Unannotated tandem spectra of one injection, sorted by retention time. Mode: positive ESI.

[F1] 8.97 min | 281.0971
[82.9447:9] / [84.9593:22] / [90.9764:9] / [101.0597:74] / [153.0507:21] / [174.9007:12] / [192.9095:8] / [211.0941:23] / [213.1094:100] / [220.9028:10] / [221.0494:12] / [224.9332:11] / [233.0955:12] / [234.9536:13] / [238.9492:14] / [239.0591:20] / [248.9013:14] / [248.9666:46] / [249.0444:26] / [266.9104:13] / [266.9786:16] / [267.0534:50]

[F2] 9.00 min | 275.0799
[73.0647:8] / [84.9589:3] / [98.9750:3] / [128.9640:2] / [187.0047:9] / [205.0742:3] / [211.0806:6] / [215.0600:4] / [225.0215:7] / [229.0921:25] / [233.0691:4] / [242.9324:3] / [243.0310:13] / [243.1071:3] / [247.1021:18] / [261.0435:100] / [261.1086:2] / [262.0480:5]

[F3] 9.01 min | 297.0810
[130.9819:8] / [135.0795:3] / [209.0293:5] / [227.0383:8] / [233.0279:6] / [233.0769:3] / [247.0453:7] / [251.0368:4] / [251.0873:13] / [252.9299:3] / [265.0553:79] / [265.1043:2] / [266.0562:6] / [268.9590:4] / [283.0653:100] / [284.0669:6] / [297.0812:11]

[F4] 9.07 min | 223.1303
[74.9524:5] / [84.9597:27] / [90.9473:13] / [104.9503:6] / [105.9345:10] / [127.9563:4] / [134.9615:7] / [145.9657:18] / [149.0229:7] / [149.9604:12] / [159.9833:7] / [162.9982:8] / [163.0284:9] / [163.9761:19] / [167.9718:6] / [177.9650:41] / [191.0229:9] / [191.1043:98] / [191.9815:9] / [195.9777:11] / [208.9567:7] / [223.1327:100]

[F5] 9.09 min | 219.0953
[84.9598:6] / [156.9912:3] / [159.0204:21] / [165.0479:35] / [172.9517:2] / [172.9840:3] / [173.0139:3] / [175.0014:15] / [177.0489:3] / [178.0558:40] / [186.9666:2] / [187.0006:15] / [189.0151:2] / [190.9941:16] / [191.0601:3] / [201.0473:4] / [203.1429:4] / [205.0114:100] / [205.0563:3] / [206.0111:3] / [219.0968:49]

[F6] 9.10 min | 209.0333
[84.9596:100] / [98.9866:9] / [100.9580:3] / [101.9863:2] / [102.9701:16] / [116.9992:4] / [120.9814:3] / [135.0103:2] / [144.9909:15] / [149.0117:3] / [163.0019:39] / [177.0110:5] / [181.0091:4]

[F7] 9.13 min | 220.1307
[55.0298:1] / [70.8865:1] / [84.9595:4] / [90.9766:14] / [106.0865:2] / [118.0873:2] / [155.8461:1] / [159.0209:5] / [160.0236:5] / [175.0293:1] / [179.0578:1] / [189.0885:1] / [191.9841:2] / [192.9912:1] / [202.0487:2] / [203.0638:4] / [205.0093:1] / [206.0117:3] / [207.0115:2] / [220.1311:100]

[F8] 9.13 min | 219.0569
[84.9594:1] / [141.0102:1] / [156.9913:1] / [158.9899:1] / [159.0204:29] / [160.0244:1] / [165.0476:2] / [172.9856:1] / [175.0011:4] / [178.0551:2] / [186.9998:3] / [189.0160:1] / [190.9943:4] / [191.0593:1] / [201.0466:7] / [203.1440:1] / [205.0114:23] / [206.0184:1] / [219.0570:100]

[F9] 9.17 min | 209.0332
[84.9596:100] / [98.9864:7] / [100.9583:2] / [101.9863:3] / [102.9701:14] / [116.9991:5] / [120.9808:3] / [144.9909:16] / [149.0119:3] / [163.0017:37] / [177.0095:5] / [181.0092:4]

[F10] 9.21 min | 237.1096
[84.9595:14] / [90.9764:7] / [144.9922:8] / [163.0027:10] / [174.9529:21] / [177.0087:4] / [177.0885:35] / [177.1220:5] / [188.9707:9] / [190.9511:11] / [190.9967:34] / [192.9641:70] / [193.9653:8] / [204.9648:29] / [205.0125:21] / [206.9800:21] / [208.9594:24] / [218.9793:9] / [222.9745:100] / [223.9746:6] / [235.0924:11] / [237.1061:72]

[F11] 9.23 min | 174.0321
[80.9449:3] / [81.9449:4] / [98.9592:17] / [114.9638:8] / [116.9665:5] / [117.9661:7] / [118.0648:2] / [118.9631:3] / [130.9815:6] / [131.9812:10] / [132.0808:9] / [132.9781:5] / [142.0031:2] / [142.9501:3] / [145.9977:7] / [157.9980:7] / [159.0143:11] / [159.1049:2] / [160.0137:100] / [160.9637:5] / [161.0100:37] / [174.0313:6]

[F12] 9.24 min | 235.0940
[56.9650:7] / [57.0698:5] / [84.9593:11] / [100.9906:13] / [119.0011:14] / [145.0173:11] / [163.0278:42] / [175.1113:4] / [179.1061:11] / [181.0385:7] / [189.0428:39] / [190.8791:3] / [190.9698:5] / [191.9696:4] / [203.0212:4] / [207.0093:4] / [207.0539:95] / [219.2503:4] / [220.9824:14] / [221.0286:5] / [221.9793:6] / [235.0917:100]

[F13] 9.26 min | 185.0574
[84.9597:7] / [88.9525:100] / [104.9480:7] / [106.9633:28] / [120.9786:9] / [124.9735:6] / [138.9892:11] / [152.9692:8]

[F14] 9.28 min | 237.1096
[84.9598:17] / [90.9761:10] / [95.0850:4] / [123.0419:6] / [144.9924:8] / [163.0022:11] / [174.9527:22] / [176.9762:4] / [177.0882:28] / [188.9709:7] / [190.9540:8] / [190.9966:31] / [192.9641:61] / [193.9645:5] / [204.9645:33] / [205.0123:18] / [205.0836:4] / [206.9803:20] / [208.9610:23] / [218.9812:7] / [222.9746:100] / [223.9766:12]

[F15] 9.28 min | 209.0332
[84.9597:100] / [98.9866:9] / [100.9589:2] / [101.9867:3] / [102.9702:14] / [116.9999:4] / [120.9805:4] / [135.0073:2] / [144.9910:15] / [149.0118:3] / [163.0015:37] / [177.0098:5] / [181.0084:4]

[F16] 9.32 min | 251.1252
[84.9591:6] / [98.9842:22] / [123.0414:9] / [153.0519:13] / [163.0724:7] / [174.9528:5] / [188.9688:38] / [192.9634:12] / [195.0612:6] / [204.9647:7] / [205.0108:16] / [206.9797:100] / [207.9807:8] / [218.9801:34] / [220.9947:9] / [222.9731:5] / [223.0136:12] / [224.9931:5] / [236.9911:65] / [237.9909:5] / [241.0229:12] / [251.1243:63]

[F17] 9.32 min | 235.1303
[56.9652:3] / [57.0698:2] / [84.9594:5] / [100.9907:6] / [119.0009:7] / [145.0176:4] / [163.0277:16] / [179.1067:3] / [181.0379:3] / [189.0090:2] / [189.0435:16] / [190.9709:4] / [191.9671:2] / [203.9713:2] / [207.0541:40] / [208.0541:2] / [220.9049:2] / [220.9827:5] / [221.0726:3] / [221.9792:3] / [225.0609:2] / [235.1303:100]

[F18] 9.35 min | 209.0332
[84.9597:100] / [98.9865:8] / [100.9584:2] / [101.9858:2] / [102.9702:15] / [116.9996:4] / [120.9806:4] / [144.9909:15] / [149.0117:3] / [163.0014:38] / [177.0088:5] / [181.0083:4]

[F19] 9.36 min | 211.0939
[71.0498:3] / [80.9477:9] / [84.9602:12] / [104.9642:4] / [107.0862:5] / [123.0421:6] / [123.0820:4] / [132.9031:9] / [132.9604:5] / [150.9709:9] / [151.1127:8] / [164.9466:5] / [165.0052:4] / [165.0948:5] / [179.1042:33] / [193.1271:7] / [197.0003:7] / [197.0697:6] / [211.0959:100]

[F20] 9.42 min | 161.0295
[88.0216:4] / [96.9376:18] / [103.9397:4] / [113.0189:15] / [114.9485:15] / [115.0145:100] / [116.0533:3] / [116.9663:6] / [119.0186:6] / [119.0326:4] / [119.9516:4] / [127.0345:42] / [129.0302:91] / [130.9822:4] / [132.9581:20] / [133.0250:18] / [133.0637:7] / [146.9736:15] / [146.9936:15] / [147.0188:10] / [147.0414:10] / [159.0132:28]

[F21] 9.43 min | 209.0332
[84.9596:100] / [98.9863:8] / [100.9588:2] / [101.9862:3] / [102.9701:15] / [116.9992:5] / [120.9807:4] / [135.0075:2] / [144.9911:14] / [149.0110:3] / [163.0015:35] / [177.0115:5] / [181.0099:4]

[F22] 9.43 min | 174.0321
[80.9450:3] / [81.9445:4] / [98.9594:17] / [114.9642:9] / [116.9661:5] / [117.9660:7] / [118.0653:3] / [118.9626:3] / [130.9814:6] / [131.9812:9] / [132.0806:9] / [132.9783:4] / [142.9506:3] / [145.9982:7] / [146.9943:3] / [157.9978:7] / [159.0150:11] / [159.1039:3] / [160.0139:100] / [160.9639:5] / [161.0101:38] / [174.0324:5]

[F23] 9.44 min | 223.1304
[74.9530:5] / [84.9596:21] / [90.9481:6] / [104.9508:8] / [105.9349:10] / [127.9562:6] / [134.9612:5] / [145.9667:16] / [149.0247:9] / [149.9628:10] / [162.9977:8] / [163.0293:10] / [163.9763:16] / [165.0890:10] / [167.9718:5] / [177.9648:33] / [177.9892:6] / [191.0233:10] / [191.1041:40] / [191.9798:5] / [195.9780:9] / [223.1323:100]

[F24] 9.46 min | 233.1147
[60.0807:3] / [84.9600:5] / [129.0529:3] / [154.9407:3] / [156.9910:7] / [171.0067:4] / [172.9494:7] / [173.0124:3] / [175.0023:10] / [175.1325:3] / [182.9017:4] / [186.9648:3] / [186.9989:5] / [187.0304:3] / [189.0168:24] / [191.9823:3] / [201.0162:10] / [201.0768:3] / [205.0093:31] / [219.0278:66] / [220.0293:4] / [233.1164:100]

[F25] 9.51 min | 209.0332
[84.9596:100] / [98.9865:8] / [100.9579:2] / [101.9862:2] / [102.9702:14] / [117.0001:4] / [120.9806:3] / [135.0067:2] / [144.9912:15] / [149.0117:3] / [163.0017:37] / [177.0104:6] / [181.0092:4]

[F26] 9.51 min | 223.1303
[84.9598:22] / [90.9480:11] / [104.9516:6] / [105.9347:6] / [127.9572:7] / [145.9668:19] / [149.0242:8] / [149.9607:13] / [162.9967:9] / [163.0295:10] / [163.9765:22] / [165.0901:6] / [167.9729:5] / [177.9645:37] / [177.9946:8] / [181.9898:5] / [191.0252:7] / [191.1039:37] / [191.9823:6] / [195.9789:10] / [208.9576:4] / [223.1328:100]

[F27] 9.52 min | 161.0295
[88.0217:4] / [96.9375:21] / [103.9399:4] / [113.0186:14] / [114.9483:14] / [115.0145:100] / [116.9658:7] / [119.0188:7] / [119.0327:4] / [119.9516:3] / [121.9502:4] / [127.0345:43] / [129.0303:95] / [130.9825:4] / [132.9582:22] / [133.0249:20] / [133.0621:5] / [146.9738:17] / [146.9935:17] / [147.0184:11] / [147.0459:11] / [159.0132:27]

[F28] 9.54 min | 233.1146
[60.0807:3] / [84.9600:6] / [154.9423:3] / [156.9914:2] / [158.9284:2] / [171.0090:5] / [172.9496:7] / [173.0147:2] / [175.0016:8] / [182.9060:2] / [186.9627:4] / [186.9989:4] / [187.0318:4] / [189.0163:16] / [190.9574:4] / [190.9947:2] / [200.9810:3] / [201.0199:10] / [204.9661:3] / [205.0089:22] / [219.0280:51] / [233.1146:100]

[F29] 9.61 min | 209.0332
[84.9596:100] / [98.9864:8] / [100.9584:2] / [101.9863:2] / [102.9702:13] / [117.0001:3] / [120.9806:4] / [144.9909:15] / [149.0116:3] / [162.9993:35] / [177.0105:5] / [181.0078:5]

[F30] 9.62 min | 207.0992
[84.9597:70] / [98.9597:61] / [100.9913:13] / [102.9701:11] / [128.9561:11] / [128.9868:12] / [142.9497:21] / [145.9651:9] / [146.9674:33] / [146.9963:25] / [160.9598:51] / [161.0095:11] / [164.9778:30] / [165.0074:30] / [175.0268:13] / [178.9569:60] / [183.0187:13] / [189.1262:12] / [192.9731:45] / [193.0031:22] / [193.9732:14] / [207.0990:100]

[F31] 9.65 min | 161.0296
[88.0216:4] / [96.9376:19] / [103.9393:3] / [113.0187:15] / [114.9486:15] / [115.0145:100] / [116.9656:7] / [119.0185:7] / [119.0324:5] / [121.9501:3] / [127.0345:43] / [128.9639:3] / [129.0303:96] / [130.9821:4] / [132.9578:21] / [133.0250:19] / [133.0626:5] / [146.9736:17] / [146.9931:15] / [147.0191:12] / [147.0414:9] / [159.0133:25]

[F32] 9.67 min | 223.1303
[84.9593:29] / [90.9480:11] / [104.9505:9] / [105.9351:12] / [127.9568:9] / [145.9664:22] / [149.0238:9] / [149.9617:14] / [162.9957:14] / [163.0290:16] / [163.9761:27] / [167.9718:7] / [177.9645:51] / [177.9941:10] / [181.9940:8] / [182.0322:6] / [191.0237:18] / [191.1044:37] / [191.9816:10] / [195.9776:14] / [208.9545:7] / [223.1320:100]

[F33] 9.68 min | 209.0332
[84.9596:100] / [98.9866:8] / [100.9580:2] / [101.9863:2] / [102.9701:12] / [117.0002:4] / [144.9904:18] / [149.0128:2] / [162.9993:33] / [177.0094:4] / [181.0083:3]

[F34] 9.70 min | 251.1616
[84.9594:5] / [98.9844:26] / [133.0766:5] / [174.9532:8] / [176.9678:4] / [188.9688:37] / [189.9679:4] / [191.0590:12] / [192.9630:14] / [202.9843:4] / [204.9656:6] / [205.0119:17] / [206.9796:100] / [207.9811:11] / [209.0696:4] / [218.9810:35] / [219.9817:4] / [220.9951:9] / [222.9765:7] / [236.9379:4] / [236.9901:65] / [237.9888:7]

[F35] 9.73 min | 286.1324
[98.9846:2] / [236.0961:3] / [254.1059:30] / [272.1165:100] / [273.1181:5] / [286.1315:8]

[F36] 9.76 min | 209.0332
[84.9596:100] / [98.9866:8] / [100.9584:2] / [101.9861:2] / [102.9700:14] / [116.9973:4] / [120.9799:4] / [144.9906:16] / [149.0098:2] / [162.9596:2] / [162.9993:34] / [177.0097:5] / [181.0073:4]

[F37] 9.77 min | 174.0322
[81.9450:4] / [98.9595:21] / [114.9640:9] / [116.9662:6] / [117.9660:7] / [118.0649:2] / [118.9630:4] / [130.9820:5] / [131.9817:10] / [132.0809:9] / [132.9784:5] / [142.0031:3] / [142.9498:4] / [145.9982:7] / [146.9945:3] / [157.9977:6] / [159.0149:11] / [159.1051:3] / [160.0140:100] / [160.9639:6] / [161.0102:40] / [174.0322:6]

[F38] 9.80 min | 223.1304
[84.9596:34] / [90.9476:11] / [104.9503:8] / [105.9349:11] / [127.9557:10] / [145.9660:23] / [149.0225:8] / [149.9605:15] / [159.9827:8] / [162.9951:14] / [163.0284:17] / [163.9764:30] / [167.0426:9] / [167.9705:8] / [177.9643:53] / [177.9944:12] / [191.0230:15] / [191.0689:8] / [191.1042:65] / [191.9812:12] / [195.9770:16] / [223.1337:100]

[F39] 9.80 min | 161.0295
[88.0215:4] / [96.9375:23] / [97.0044:4] / [113.0186:15] / [114.9481:14] / [115.0145:100] / [116.9662:7] / [119.0183:7] / [119.0323:4] / [119.9507:4] / [121.9489:5] / [127.0345:45] / [129.0302:94] / [130.9806:5] / [132.9581:23] / [133.0247:20] / [133.0621:6] / [146.9733:17] / [146.9928:13] / [147.0187:12] / [147.0409:9] / [159.0127:25]

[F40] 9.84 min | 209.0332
[84.9596:100] / [98.9865:8] / [100.9584:3] / [101.9863:2] / [102.9702:16] / [117.0000:4] / [120.9806:4] / [144.9910:13] / [149.0123:3] / [163.0015:37] / [177.0115:5] / [181.0076:5]

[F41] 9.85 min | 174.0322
[80.9449:3] / [81.9448:4] / [98.9594:22] / [114.9639:8] / [116.9659:6] / [117.9660:8] / [118.0645:2] / [118.9632:3] / [130.9817:5] / [131.9818:11] / [132.0808:10] / [132.9782:5] / [142.9494:4] / [145.9975:6] / [146.9948:3] / [157.9982:7] / [159.0150:11] / [159.1042:3] / [160.0139:100] / [160.9634:7] / [161.0100:40] / [174.0318:7]

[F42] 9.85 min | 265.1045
[84.9597:40] / [158.9277:25] / [172.9727:10] / [176.9350:11] / [186.9185:10] / [188.9668:11] / [190.9854:26] / [202.9848:49] / [204.9302:17] / [214.9143:10] / [218.9445:13] / [219.0228:13] / [220.9955:100] / [221.9918:12] / [232.9261:91] / [232.9905:33] / [233.1150:50] / [236.9568:10] / [237.9046:23] / [250.9342:45] / [251.0017:61] / [251.9216:13]

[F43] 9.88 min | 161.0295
[88.0214:4] / [96.9375:21] / [97.0047:3] / [102.9483:3] / [103.9394:4] / [113.0186:14] / [114.9483:14] / [115.0145:100] / [116.9655:5] / [119.0189:7] / [121.9507:3] / [127.0345:42] / [129.0302:91] / [130.9821:4] / [132.9579:22] / [133.0251:20] / [133.0648:4] / [146.9734:18] / [146.9932:15] / [147.0189:12] / [147.0413:10] / [159.0132:26]

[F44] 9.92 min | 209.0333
[84.9597:100] / [98.9864:8] / [100.9581:2] / [101.9858:2] / [102.9701:15] / [116.9992:4] / [120.9805:3] / [144.9910:16] / [149.0116:3] / [163.0012:33] / [177.0096:5] / [181.0082:4]

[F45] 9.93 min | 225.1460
[84.9595:25] / [90.9471:5] / [100.1122:5] / [102.9685:4] / [113.0591:5] / [132.9022:20] / [132.9576:10] / [133.0657:5] / [146.9667:9] / [150.9683:8] / [160.9541:7] / [164.9777:8] / [165.0907:8] / [178.9624:23] / [193.0811:11] / [193.1194:100] / [207.0996:6] / [210.9496:28]

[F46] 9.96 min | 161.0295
[88.0212:4] / [96.9377:22] / [97.0047:4] / [103.9390:4] / [113.0188:13] / [114.9484:16] / [115.0147:100] / [116.9653:6] / [119.0185:7] / [119.0323:4] / [119.9511:3] / [127.0347:44] / [129.0304:95] / [130.9822:3] / [132.9582:23] / [133.0251:22] / [133.0625:5] / [146.9733:18] / [146.9933:15] / [147.0187:11] / [147.0411:8] / [159.0131:23]

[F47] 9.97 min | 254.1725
[64.0606:2] / [84.9593:7] / [90.9770:4] / [98.9834:2] / [194.9229:3] / [198.9242:3] / [208.9507:2] / [212.9432:3] / [222.1465:100] / [222.2210:3] / [223.1458:3] / [227.1296:4] / [239.9425:4] / [240.9370:13] / [254.1757:66]

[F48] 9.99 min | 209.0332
[84.9596:100] / [98.9865:8] / [100.9578:3] / [101.9858:2] / [102.9701:16] / [116.9996:5] / [120.9809:5] / [144.9911:15] / [149.0116:2] / [163.0013:38] / [177.0097:6] / [181.0080:5]

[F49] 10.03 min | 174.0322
[81.9449:4] / [84.9437:3] / [98.9593:20] / [114.9638:8] / [116.9660:5] / [117.9661:7] / [118.0650:3] / [118.9633:3] / [130.9816:5] / [131.9818:10] / [132.0807:11] / [132.9789:4] / [142.0034:3] / [142.9487:4] / [145.9978:7] / [157.9981:7] / [159.0149:11] / [159.1030:3] / [160.0140:100] / [160.9634:6] / [161.0101:35] / [174.0326:5]

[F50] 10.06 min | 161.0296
[88.0215:5] / [96.9377:20] / [97.0044:4] / [103.9389:4] / [105.0032:3] / [113.0190:15] / [114.9482:14] / [115.0146:100] / [116.9657:5] / [119.0182:6] / [119.0317:5] / [119.9510:4] / [127.0346:40] / [129.0303:90] / [132.9587:24] / [133.0249:18] / [133.0631:5] / [146.9736:17] / [146.9933:12] / [147.0188:10] / [147.0412:9] / [159.0131:20]

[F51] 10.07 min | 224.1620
[72.9370:10] / [74.9528:10] / [84.9593:15] / [90.9480:29] / [104.9504:21] / [105.9349:21] / [123.9458:11] / [127.9562:21] / [132.9026:16] / [132.9576:11] / [145.9663:60] / [149.9602:26] / [159.9820:18] / [163.9767:71] / [167.9716:10] / [177.9645:100] / [177.9946:28] / [178.9663:16] / [181.9886:21] / [191.9797:21] / [195.9742:33] / [210.9500:21]

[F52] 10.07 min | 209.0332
[84.9596:100] / [98.9865:7] / [100.9586:3] / [101.9857:2] / [102.9702:15] / [117.0004:3] / [120.9806:3] / [144.9908:16] / [149.0120:2] / [162.9994:32] / [177.0085:5] / [181.0083:3]

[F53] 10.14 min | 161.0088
[88.0220:4] / [96.9376:21] / [97.0051:3] / [103.9398:3] / [113.0188:16] / [114.9481:13] / [115.0146:100] / [116.9651:7] / [119.0193:7] / [119.9510:4] / [121.9503:3] / [127.0346:42] / [128.9647:3] / [129.0303:93] / [132.9581:23] / [133.0248:19] / [133.0659:4] / [146.9742:17] / [146.9936:11] / [147.0196:11] / [147.0417:10] / [159.0132:20]

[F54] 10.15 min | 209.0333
[84.9596:100] / [98.9867:7] / [100.9581:3] / [101.9864:2] / [102.9701:15] / [117.0003:4] / [120.9808:3] / [144.9904:13] / [149.0123:3] / [162.9998:35] / [177.0110:5] / [181.0085:4]

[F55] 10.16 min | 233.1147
[56.9654:4] / [60.0810:6] / [84.9593:9] / [136.9313:4] / [154.9394:5] / [156.9896:3] / [171.0055:7] / [172.9498:9] / [173.0134:6] / [175.0009:16] / [182.9026:3] / [186.9637:7] / [187.0012:8] / [189.0169:31] / [190.9592:6] / [201.0181:17] / [201.0764:3] / [204.9694:4] / [205.0099:48] / [219.0278:100] / [219.8736:5] / [220.0279:3]

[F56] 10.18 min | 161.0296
[88.0218:4] / [96.9375:21] / [97.0050:4] / [103.9391:5] / [113.0186:15] / [114.9484:15] / [115.0146:100] / [116.9654:5] / [119.0186:6] / [119.0325:4] / [119.9511:4] / [127.0345:44] / [128.9648:3] / [129.0303:99] / [132.9582:22] / [133.0252:21] / [133.0651:4] / [146.9742:19] / [146.9935:10] / [147.0188:10] / [147.0456:11] / [159.0131:22]

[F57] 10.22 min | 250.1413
[84.9599:9] / [98.9838:31] / [140.9987:4] / [174.9572:5] / [176.9691:5] / [186.9224:5] / [188.9697:35] / [192.9646:10] / [204.9684:6] / [205.0116:14] / [205.9831:17] / [206.9798:100] / [217.9843:7] / [218.9801:35] / [219.0542:5] / [220.9970:11] / [235.9969:12] / [236.9914:64] / [250.1432:94]

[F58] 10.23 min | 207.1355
[84.9596:35] / [98.9598:46] / [128.9572:8] / [142.9505:25] / [146.9676:26] / [146.9964:13] / [147.9668:6] / [160.9602:44] / [161.0115:8] / [161.9605:8] / [164.9780:19] / [165.0077:23] / [174.9908:7] / [175.0269:7] / [177.9564:7] / [178.9569:36] / [179.9576:9] / [183.0183:7] / [192.9689:35] / [193.0059:11] / [193.9722:9] / [207.1371:100]

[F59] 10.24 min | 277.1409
[84.9595:2] / [123.0415:6] / [163.0312:1] / [165.0512:2] / [189.0471:1] / [202.0561:1] / [203.0630:14] / [203.1033:2] / [204.0672:1] / [213.0787:1] / [230.9097:1] / [231.0516:1] / [231.0943:1] / [235.0348:15] / [236.0395:1] / [245.0777:3] / [248.9354:1] / [249.0954:1] / [262.9284:2] / [262.9874:1] / [263.0684:2] / [277.1407:100]

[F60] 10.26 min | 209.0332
[84.9596:100] / [98.9865:6] / [100.9578:2] / [101.9863:2] / [102.9700:15] / [117.0006:4] / [120.9800:4] / [144.9902:11] / [149.0128:2] / [162.9987:31] / [177.0095:5] / [181.0065:4]

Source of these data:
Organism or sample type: Mus musculus
MS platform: Q Exactive HF
Material: pancreatic islets
Study: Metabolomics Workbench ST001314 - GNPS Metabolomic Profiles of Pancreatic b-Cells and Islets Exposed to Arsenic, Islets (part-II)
